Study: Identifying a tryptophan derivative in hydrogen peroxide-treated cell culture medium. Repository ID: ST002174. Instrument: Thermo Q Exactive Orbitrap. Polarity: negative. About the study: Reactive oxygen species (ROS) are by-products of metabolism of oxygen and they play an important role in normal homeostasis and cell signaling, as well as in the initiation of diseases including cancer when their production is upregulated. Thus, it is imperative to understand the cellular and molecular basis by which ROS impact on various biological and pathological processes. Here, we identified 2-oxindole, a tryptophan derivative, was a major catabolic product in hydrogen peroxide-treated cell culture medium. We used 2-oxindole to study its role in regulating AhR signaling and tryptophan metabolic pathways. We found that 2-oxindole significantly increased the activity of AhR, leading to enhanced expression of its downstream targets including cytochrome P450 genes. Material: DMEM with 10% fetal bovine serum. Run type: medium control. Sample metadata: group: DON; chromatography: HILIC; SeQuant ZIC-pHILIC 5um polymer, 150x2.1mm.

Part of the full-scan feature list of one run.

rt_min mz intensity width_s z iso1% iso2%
21.21 145.0511 6.6e4 29 - - -
21.21 171.0669 1.9e4 14 - - -
21.23 94.9625 4.7e4 31 - - -
21.25 194.9392 3.9e4 104 - - -
21.30 91.0389 1.0e5 18 - - -
21.30 93.0178 5.9e4 42 - - -
21.35 150.9372 3.0e4 513 - - -
21.37 174.9541 5.9e4 137 - - -
21.44 164.9386 2.2e4 253 - - -
21.46 171.0670 2.1e4 14 - - -
21.48 94.9966 4.6e4 21 - - -
21.53 91.0389 9.2e4 7 - - -
21.57 98.9657 5.1e4 103 - - -
21.71 91.0389 9.0e4 6 - - -
21.71 256.8904 2.4e4 266 - - -
21.83 80.9641 6.9e4 87 - - -
21.83 91.0051 2.3e4 47 - - -
21.94 149.0460 2.5e4 21 - - -
21.94 280.9057 2.1e4 248 - - -
21.97 122.0349 6.3e4 10 - - -
21.97 145.0510 6.2e4 8 - - -
21.97 148.0507 5.5e4 8 - - -
21.97 163.0617 5.5e4 19 - - -
21.97 131.0353 4.7e4 10 - - -
21.97 121.0509 3.6e4 19 - - -
21.97 175.0619 2.9e4 8 - - -
21.97 108.0192 2.8e4 14 - - -
21.97 118.0400 2.8e4 11 - - -
21.97 157.0513 2.4e4 15 - - -
21.97 171.0671 2.1e4 7 - - -
21.97 159.0669 2.0e4 11 - - -
21.97 187.0620 1.7e4 8 - - -
21.97 138.0663 1.7e4 24 - - -
22.04 91.0389 1.0e5 32 - - -
22.18 91.0290 3.8e4 29 - - -
22.27 93.0178 5.6e4 8 - - -
22.27 94.9625 4.5e4 32 - - -
22.34 91.0389 1.0e5 17 - - -
22.38 94.9961 5.1e4 90 - - -
22.41 93.0178 5.9e4 8 - - -
22.50 214.8325 2.2e4 169 - - -
22.52 250.9476 9.3e4 266 - - -
22.52 203.8339 2.2e4 154 - - -
22.52 190.9181 1.7e4 447 - - -
22.57 94.9631 4.7e4 54 - - -
22.57 194.9393 4.0e4 67 - - -
22.59 406.9027 1.4e5 226 1 21 -
22.59 328.9252 9.9e4 197 - - -
22.59 93.0178 5.8e4 14 - - -
22.59 314.8858 4.0e4 166 - - -
22.59 392.8638 2.7e4 89 1 25 24
22.59 134.8638 2.0e4 170 - - -
22.59 414.8458 1.7e4 92 - - -
22.68 118.0080 5.5e4 123 - - -
22.71 91.0389 1.2e5 37 - - -
22.71 408.8997 2.0e4 140 - - -
22.73 83.0240 9.1e4 43 - - -
22.73 92.0243 5.4e4 50 - - -
22.75 332.8967 1.9e4 89 - - -
22.80 94.9624 4.6e4 18 - - -
22.82 114.9352 1.1e5 79 - - -
22.82 212.8343 2.4e4 147 - - -
22.82 354.8788 1.8e4 144 - - -
22.85 172.9162 2.2e4 36 - - -
22.89 93.0178 6.2e4 18 - - -
22.98 254.9190 4.7e4 223 - - -
22.98 92.0243 4.7e4 15 - - -
22.98 94.9966 4.7e4 29 - - -
23.01 93.0178 4.9e4 6 - - -
23.10 154.9589 5.7e4 227 - - -
23.12 93.0178 5.4e4 6 - - -
23.19 83.0240 9.4e4 21 - - -
23.22 93.0178 5.4e4 6 - - -
23.24 91.0290 2.7e4 15 - - -
23.26 163.0618 2.5e4 10 - - -
23.29 93.0178 5.1e4 6 - - -
23.42 114.9353 8.5e4 15 - - -
23.57 247.9120 2.0e4 64 - - -
23.59 160.9091 7.5e4 25 - - -
23.61 83.0240 7.2e4 15 - - -
23.61 98.9657 4.7e4 36 - - -
23.61 94.9631 4.2e4 21 - - -
23.61 121.9393 2.2e4 26 - - -
23.61 235.9043 1.8e4 64 - - -
23.61 234.8855 1.7e4 22 - - -
23.63 255.9008 1.8e4 57 - - -
23.66 200.8976 2.2e4 28 1 24 -
23.82 286.0471 4.8e4 89 - - -
23.84 114.9352 8.5e4 8 - - -
23.84 93.0178 6.0e4 33 - - -
23.86 92.0243 5.1e4 51 - - -
23.89 122.0350 3.3e4 8 - - -
23.89 145.0511 2.6e4 6 - - -
23.89 131.0353 2.0e4 11 - - -
23.93 93.0178 6.2e4 22 - - -
24.00 92.0243 4.8e4 6 - - -
24.00 94.9626 4.2e4 8 - - -
24.00 205.8321 1.7e4 170 - - -
24.03 91.0290 2.5e4 40 - - -
24.14 114.9368 2.9e4 17 - - -
